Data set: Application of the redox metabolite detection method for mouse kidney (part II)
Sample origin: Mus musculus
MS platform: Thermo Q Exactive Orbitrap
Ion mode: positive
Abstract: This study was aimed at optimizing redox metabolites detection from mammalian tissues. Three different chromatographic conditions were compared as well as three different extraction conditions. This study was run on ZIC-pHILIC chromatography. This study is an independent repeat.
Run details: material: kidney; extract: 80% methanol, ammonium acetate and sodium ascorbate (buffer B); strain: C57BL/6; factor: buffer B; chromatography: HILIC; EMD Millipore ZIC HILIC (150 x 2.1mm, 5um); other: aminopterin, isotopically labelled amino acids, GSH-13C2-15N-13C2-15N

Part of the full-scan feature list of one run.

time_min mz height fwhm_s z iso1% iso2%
0.19 74.097 8.3e7 6 - - -
0.26 74.096 7.0e7 9 - - -
0.34 113.107 7.2e5 22 - - -
0.39 74.096 6.2e7 4 - - -
0.41 124.087 7.8e5 9 - - -
0.44 74.096 6.3e7 24 - - -
0.76 74.096 4.0e7 15 - - -
1.06 74.096 3.3e7 15 1 0 -
1.21 74.096 2.9e7 6 - - -
1.26 74.096 3.1e7 9 - - -
1.34 74.096 2.5e7 17 - - -
1.54 144.982 1.1e6 81 - - -
1.61 74.096 2.3e7 24 - - -
1.74 577.519 4.0e6 7 1 41 8
1.74 385.273 2.2e6 6 1 28 -
1.74 884.543 1.9e6 7 1 72 -
1.74 603.535 9.6e5 7 1 32 -
1.74 337.273 8.7e5 6 - - -
1.74 912.572 7.6e5 6 - - -
1.74 575.504 7.5e5 7 - - -
1.74 339.289 7.1e5 7 - - -
1.74 88.063 6.3e5 13 - - -
1.74 834.528 6.0e5 7 1 61 -
1.76 812.543 9.6e6 9 1 51 14
1.76 836.544 3.7e6 9 1 56 -
1.76 904.590 3.4e6 7 1 46 22
1.76 627.534 3.1e6 9 1 48 18
1.76 784.513 3.1e6 7 1 47 12
1.76 89.616 2.2e6 6 - - -
1.76 808.513 1.9e6 7 1 52 -
1.76 887.563 1.7e6 9 1 58 22
1.76 788.546 1.1e6 7 1 41 -
1.76 810.527 1.1e6 9 1 53 -
1.76 928.590 1.0e6 6 1 40 20
1.76 599.503 1.0e6 6 1 26 -
1.76 623.503 8.6e5 6 1 42 -
1.76 651.535 7.2e5 9 1 53 -
1.76 876.560 7.2e5 9 1 46 74
1.76 900.558 6.6e5 7 1 71 -
1.76 902.575 6.2e5 7 1 51 -
1.76 840.572 6.0e5 18 1 41 -
1.79 531.408 2.2e6 9 1 41 -
1.79 772.528 1.2e6 12 1 53 -
1.79 738.507 9.7e5 13 1 44 -
1.81 740.522 5.8e6 15 1 45 26
1.81 764.522 4.8e6 13 1 45 -
1.81 766.536 4.4e6 15 1 60 -
1.81 748.527 3.4e6 13 1 55 -
1.81 790.538 3.1e6 15 1 57 -
1.81 724.528 2.3e6 19 1 46 15
1.81 774.542 1.8e6 13 1 61 -
1.81 854.569 1.4e6 13 1 73 77
1.81 744.553 9.8e5 22 1 53 -
1.81 776.557 9.7e5 16 1 58 -
1.81 762.505 6.8e5 9 1 51 -
1.81 752.559 6.6e5 20 - - -
1.81 788.520 6.5e5 10 1 46 -
1.84 806.569 1.5e8 17 1 50 25
1.84 792.590 1.3e8 19 1 51 16
1.84 810.600 2.4e7 19 1 45 -
1.84 834.600 1.8e7 19 1 54 -
1.84 818.605 1.3e7 17 1 55 -
1.84 785.588 1.2e7 19 - - -
1.84 832.584 8.6e6 15 1 51 -
1.84 768.553 6.5e6 20 1 51 14
1.84 780.553 6.2e6 17 1 51 -
1.84 830.569 6.1e6 16 1 58 -
1.84 790.574 6.1e6 16 1 51 -
1.84 816.590 5.4e6 16 1 59 -
1.84 89.618 4.8e6 16 - - -
1.84 89.617 4.5e6 15 - - -
1.84 88.065 4.2e6 17 - - -
1.84 766.571 3.9e6 20 - - -
1.84 88.063 3.9e6 16 - - -
1.84 778.574 3.6e6 16 1 45 9
1.84 769.593 2.8e6 17 1 37 -
1.84 89.730 2.3e6 16 1 9 -
1.84 757.557 2.2e6 19 - - -
1.84 89.728 2.1e6 7 1 10 -
1.84 88.176 1.9e6 19 - - -
1.84 88.175 1.8e6 10 - - -
1.84 716.522 9.4e5 19 1 53 -
1.84 87.063 8.8e5 17 - - -
1.84 820.583 7.2e5 13 1 73 -
1.84 89.842 6.8e5 16 - - -
1.84 536.165 6.3e5 20 3 78 -
1.84 90.066 6.3e5 15 - - -
1.84 731.540 6.3e5 20 - - -
1.86 782.569 5.8e7 17 1 51 -
1.86 804.554 3.0e6 17 1 60 -
1.86 84.285 2.0e6 12 - - -
1.86 86.952 1.8e6 17 - - -
1.86 84.283 1.6e6 9 - - -
1.86 828.552 9.3e5 16 1 42 -
1.86 772.584 8.3e5 20 1 58 -
1.86 778.537 6.1e5 15 - - -
1.88 89.728 2.0e6 16 1 11 -
1.88 718.574 8.1e5 19 1 63 -
1.91 758.569 6.9e7 19 1 47 -
1.91 760.584 4.3e7 22 1 45 12
1.91 784.584 2.7e7 19 - - -
1.91 786.600 2.5e7 22 1 47 24
1.91 732.554 7.7e6 20 1 47 -
1.91 764.558 6.4e6 17 1 45 -
1.91 768.589 5.4e6 17 - - -
1.91 756.554 5.0e6 17 - - -
1.91 746.605 2.8e6 25 1 61 13
1.91 744.590 2.8e6 20 1 52 -
1.91 767.576 2.0e6 19 - - -
1.91 86.950 1.5e6 17 - - -
1.91 814.575 1.4e6 15 1 61 -
1.91 84.509 1.3e6 23 - - -
1.91 742.574 9.9e5 16 - - -
1.91 84.396 9.6e5 19 - - -
1.91 81.617 9.3e5 20 - - -
1.91 84.395 8.4e5 17 - - -
1.91 792.666 8.1e5 17 - - -
1.91 78.174 7.8e5 6 - - -
1.91 746.568 7.5e5 26 1 55 -
1.91 87.062 7.4e5 17 - - -
1.91 87.400 7.3e5 22 - - -
1.91 87.176 7.1e5 19 - - -
1.91 796.584 7.1e5 19 1 52 28
1.91 84.620 5.9e5 22 - - -
1.93 734.569 3.9e7 22 1 43 11
1.93 393.286 1.1e7 12 1 22 3
1.93 376.259 2.0e6 12 1 30 -
1.93 706.538 1.9e6 20 1 56 14
1.93 720.590 1.6e6 29 - - -
1.93 730.539 1.3e6 17 - - -
1.93 81.618 1.2e6 22 - - -
1.93 720.553 9.7e5 13 1 41 -
1.93 731.606 9.6e5 40 1 45 -
1.93 84.507 7.6e5 22 - - -
1.93 792.651 5.9e5 16 - - -
1.96 703.575 3.0e7 26 1 43 11
1.96 701.559 9.0e6 17 1 46 -
1.96 421.317 1.9e6 13 1 25 -
1.96 554.287 6.2e5 13 - - -
1.98 449.348 3.3e6 16 1 29 -
1.98 78.173 7.7e5 19 - - -
1.98 219.195 6.1e5 13 - - -
2.00 89.618 2.4e6 15 - - -
2.00 811.666 1.8e6 41 1 60 -
2.00 304.175 1.4e6 13 1 17 -
2.00 721.593 6.4e5 28 - - -
2.03 526.293 2.9e6 15 1 34 -
2.03 814.688 1.4e6 68 - - -
2.03 580.361 1.1e6 15 1 31 -
2.03 454.389 1.1e6 16 1 36 -
2.03 785.651 9.7e5 45 - - -
2.03 552.403 9.3e5 18 1 35 -
2.03 764.614 8.5e5 29 - - -
2.03 583.324 7.3e5 18 1 43 -
2.05 568.340 4.9e6 15 1 34 7
2.05 502.293 1.5e6 15 1 26 -
2.05 566.382 9.6e5 18 - - -
2.05 236.222 7.7e5 12 - - -
2.05 601.335 6.7e5 13 1 33 -
2.08 524.371 4.1e7 16 1 29 5
2.08 74.096 1.5e7 10 - - -
2.08 544.340 4.7e6 16 1 33 -
2.08 428.374 4.4e6 15 1 26 -
2.08 191.164 2.8e6 9 1 10 -
2.08 448.342 2.8e6 13 - - -
2.08 482.324 2.0e6 19 1 28 -
2.08 452.373 1.2e6 18 1 41 -
2.08 480.309 1.1e6 15 - - -
2.08 331.205 7.8e5 9 - - -
2.08 228.196 6.6e5 31 - - -
2.08 538.387 6.5e5 16 1 29 -
2.08 478.293 6.0e5 18 - - -
2.08 184.073 6.0e5 28 - - -
2.10 520.340 1.8e7 16 1 28 -
2.10 522.356 1.2e7 16 1 29 -
2.10 426.358 7.3e6 16 1 33 -
2.10 424.342 6.1e6 15 1 28 -
2.10 124.087 4.5e6 6 - - -
2.10 510.356 1.5e6 16 1 28 -
2.10 546.355 1.4e6 18 - - -
2.10 272.131 6.2e5 7 - - -
2.13 496.340 9.5e7 16 1 25 4
2.13 400.342 1.6e7 15 1 26 4
2.13 398.326 3.0e6 16 - - -
2.13 454.293 1.8e6 15 1 27 -
2.13 483.364 1.3e6 18 - - -
2.13 113.060 1.0e6 12 - - -
2.13 236.149 8.5e5 7 - - -
2.13 219.122 7.2e5 7 - - -
2.13 508.376 6.9e5 15 - - -
2.13 204.105 6.0e5 10 - - -
2.15 518.322 1.3e6 18 - - -
2.18 494.324 1.5e6 15 1 28 -
2.20 239.097 3.8e6 13 - - -
2.20 482.361 3.6e6 18 - - -
2.20 181.059 1.2e6 16 - - -
2.20 248.076 6.0e5 12 - - -
2.22 238.099 8.5e8 13 1 14 32
2.22 125.015 1.0e7 15 1 8 28
2.22 372.311 3.1e6 15 1 26 -
2.22 220.088 1.8e6 13 1 17 33
2.22 241.094 1.3e6 12 - - -
2.22 396.311 9.7e5 13 - - -
2.22 370.295 9.6e5 18 - - -
2.22 399.330 8.8e5 16 - - -
2.22 235.090 7.8e5 13 - - -
2.22 787.665 6.6e5 68 - - -
2.22 115.054 6.5e5 15 - - -
2.25 813.684 3.1e6 63 - - -
2.25 815.694 7.5e5 54 - - -
2.25 416.337 6.6e5 12 - - -
2.25 368.280 6.6e5 13 - - -
2.25 244.190 5.9e5 9 - - -
2.27 238.196 1.0e6 13 - - -
2.30 207.057 1.0e7 16 1 13 29
2.30 179.062 3.7e6 16 1 17 -
2.30 343.295 1.2e6 12 - - -
2.30 237.999 6.0e5 7 - - -
2.32 224.083 9.1e7 12 1 14 32
2.32 344.279 9.4e5 12 - - -
2.32 400.116 6.1e5 9 - - -
2.37 74.096 1.6e7 37 - - -
2.37 135.102 5.1e6 7 1 9 -
2.37 230.066 3.1e6 9 1 9 -
2.37 251.085 1.0e6 12 - - -
2.37 152.128 8.9e5 10 - - -
2.37 344.228 7.3e5 9 - - -
2.40 254.094 1.0e7 13 1 15 31
2.40 218.066 4.9e6 9 1 10 -
2.40 188.074 3.4e6 7 1 9 -
2.40 253.100 2.0e6 9 - - -
2.40 281.134 1.8e6 9 - - -
2.42 300.201 1.1e6 7 - - -
2.42 230.138 1.0e6 7 - - -
2.42 316.248 1.0e6 9 - - -
2.45 416.111 1.1e7 7 1 20 28
2.45 430.126 2.3e6 7 1 21 32
2.45 222.097 1.1e6 7 - - -
2.45 183.076 8.8e5 7 - - -
2.45 400.152 8.4e5 9 - - -
2.45 176.074 7.2e5 7 - - -
2.45 231.170 7.0e5 7 - - -
2.45 223.052 6.9e5 13 - - -
2.45 226.143 6.6e5 6 - - -
2.45 172.133 6.5e5 13 - - -
2.45 418.265 6.0e5 7 - - -
2.47 203.055 2.9e6 7 1 12 -
2.47 239.148 2.3e6 6 - - -
2.47 192.159 2.1e6 7 1 9 -
2.47 414.131 1.9e6 6 1 21 -
2.47 461.168 1.3e6 6 - - -
2.47 256.175 1.2e6 6 - - -
2.47 242.066 9.4e5 9 - - -
2.47 266.123 9.0e5 10 - - -
2.47 374.238 8.4e5 6 - - -
2.47 172.097 7.6e5 4 - - -
2.47 244.081 7.1e5 7 - - -
2.47 216.123 5.9e5 9 - - -
2.49 288.217 1.3e6 6 - - -
2.57 240.078 1.7e7 16 1 13 32
2.57 195.123 8.7e6 13 1 9 -
2.57 212.149 7.8e5 13 - - -
2.59 237.105 2.6e6 19 - - -
2.59 221.122 7.2e5 15 - - -
2.64 221.111 1.5e8 19 1 13 5
2.64 222.109 9.5e5 19 - - -
2.67 199.071 9.7e5 13 - - -
2.67 238.094 7.7e5 21 - - -
2.69 252.107 1.9e6 16 - - -
2.72 224.077 1.7e6 16 1 11 -
2.72 221.102 1.3e6 19 - - -
2.72 207.050 7.8e5 15 - - -
2.72 162.058 7.7e5 16 - - -
2.72 229.032 6.5e5 16 - - -
2.77 238.063 1.6e6 19 1 15 31
2.84 74.096 1.1e7 7 - - -
2.84 127.050 1.1e6 13 - - -
2.86 430.126 1.6e6 25 1 24 29
2.89 151.096 7.1e6 13 1 6 -
2.89 168.123 2.7e6 13 1 7 -
2.94 74.096 1.1e7 9 - - -
2.94 260.185 1.9e6 19 1 15 -
2.96 400.116 1.8e6 24 1 22 33
2.96 316.212 1.2e6 21 1 16 -
3.04 159.029 7.5e5 13 - - -
3.09 74.096 1.1e7 13 - - -
3.14 202.180 8.0e5 46 1 15 -
3.16 148.043 5.5e6 7 - - -
3.16 155.081 1.3e6 16 1 9 -
3.21 123.055 1.1e8 13 1 6 -
3.21 74.097 9.6e6 9 - - -
3.21 124.052 7.6e5 13 - - -
3.21 205.064 6.1e5 16 - - -
3.31 153.066 2.2e6 19 1 7 -
3.31 130.086 8.5e5 16 1 8 -
3.31 176.038 8.5e5 18 - - -
3.31 120.066 7.5e5 15 - - -
3.33 192.087 2.9e6 13 1 7 -
3.33 226.144 6.2e5 19 1 17 -
3.36 250.093 6.0e6 16 1 11 -
3.36 246.170 2.7e6 19 1 14 -
3.46 427.117 6.7e5 22 - - -
3.51 74.096 8.3e6 19 - - -
3.56 271.075 7.5e5 19 1 12 -
3.58 354.156 2.2e6 13 1 13 -
3.58 300.091 1.5e6 16 - - -
3.58 326.125 1.2e6 12 1 12 -
3.58 272.060 7.3e5 16 - - -
3.63 239.175 1.3e6 22 1 15 -
3.66 185.092 1.5e7 19 1 9 1
3.66 74.097 8.3e6 6 - - -
3.68 207.074 1.4e6 16 1 8 -
3.80 74.096 7.7e6 16 - - -
3.80 113.071 5.0e6 16 1 6 -
3.88 232.154 1.9e7 22 1 13 -
3.93 150.112 1.7e6 19 1 7 -
3.98 172.097 8.4e5 24 1 11 -
4.03 74.097 7.4e6 10 - - -
4.03 190.107 6.8e5 52 - - -
4.10 268.104 7.7e7 21 1 11 1
4.10 191.048 2.7e7 22 1 6 4
4.10 269.101 9.6e5 22 - - -
4.10 372.078 5.9e5 21 - - -
4.13 74.096 6.8e6 4 - - -
4.18 134.027 1.2e7 19 1 4 7
4.18 88.022 1.2e6 21 - - -
4.20 74.096 7.4e6 21 - - -
4.20 217.118 1.1e6 24 1 12 -
4.25 144.982 1.4e6 127 - - -
4.25 180.087 1.2e6 30 1 8 -
4.25 242.100 1.0e6 24 - - -
4.27 220.118 1.9e7 22 1 9 1
4.27 257.113 2.0e6 21 1 12 -
4.27 146.980 7.0e5 200 - - -
4.40 220.027 1.1e6 52 - - -
4.47 143.082 5.9e5 19 - - -
4.50 144.982 1.6e6 68 - - -
4.52 136.062 1.3e7 21 1 6 -
4.52 74.096 6.2e6 15 - - -
4.55 263.069 7.8e5 34 1 13 -
4.57 245.059 2.5e6 33 1 9 5
4.62 217.082 1.7e6 21 1 10 -
4.65 206.048 2.2e6 22 1 7 5
4.70 74.097 5.6e6 6 - - -
4.72 114.066 8.5e6 21 1 4 -
4.72 188.038 2.0e6 22 1 7 -
4.75 218.139 8.1e6 21 1 10 1
4.75 158.118 2.6e6 7 - - -
4.80 141.066 1.2e6 22 1 7 -
4.90 166.086 1.6e7 21 1 10 -
4.90 158.118 6.2e6 9 1 8 -
4.90 129.105 1.2e6 19 - - -
4.92 176.113 4.9e6 19 - - -
4.92 120.081 4.7e6 21 1 9 -
4.92 201.087 8.2e5 34 1 9 -
4.97 138.049 1.9e6 6 - - -
5.00 158.118 6.1e6 10 1 8 -
5.02 302.125 6.4e5 12 1 13 -
5.07 138.049 5.0e6 6 - - -
5.07 138.043 1.3e6 7 - - -
5.14 137.040 8.6e5 12 - - -
5.17 182.104 8.1e6 22 1 9 -
5.17 137.042 6.9e5 19 - - -
5.22 137.046 1.3e8 19 1 6 -
5.22 138.043 1.8e6 13 1 5 -
5.22 273.084 9.0e5 16 1 10 -
5.27 74.096 5.5e6 42 - - -
5.29 159.028 1.1e7 18 - - -
5.34 295.066 7.4e6 21 1 10 -
5.34 688.157 6.9e5 33 - - -
5.37 159.028 1.4e7 12 1 5 -
5.37 175.002 3.1e6 27 1 6 8
5.44 268.140 5.8e5 15 1 12 -
5.46 271.140 9.1e5 24 - - -
5.54 121.072 3.0e6 19 1 2 -
5.56 262.165 4.7e6 24 1 13 -
5.59 144.102 2.0e7 21 1 8 -
5.59 132.102 9.6e6 21 1 6 -
5.59 86.096 1.5e6 21 1 6 -
5.64 217.068 1.4e6 16 - - -
5.66 184.058 9.6e5 18 1 8 -
5.69 407.185 6.0e5 24 1 23 -
5.71 198.087 7.3e5 18 1 12 -
5.79 116.071 2.2e6 18 1 5 -
5.79 76.076 7.7e5 13 - - -
5.81 162.076 6.8e7 18 1 7 1
5.81 130.050 5.8e6 18 1 5 -
5.81 430.157 2.3e6 13 1 17 -
5.81 145.049 2.0e6 18 - - -
5.81 84.044 6.8e5 18 - - -
5.84 291.070 1.8e7 28 1 11 -
5.84 74.096 5.4e6 27 - - -
5.84 575.125 7.7e5 19 1 26 -
5.84 308.047 7.3e5 31 - - -
5.84 85.028 6.1e5 18 - - -
5.86 141.066 8.9e5 16 - - -
5.86 315.149 7.1e5 21 - - -
5.88 204.123 1.9e8 21 1 10 1
5.91 537.169 7.8e5 16 1 21 -
5.91 130.086 7.7e5 22 - - -
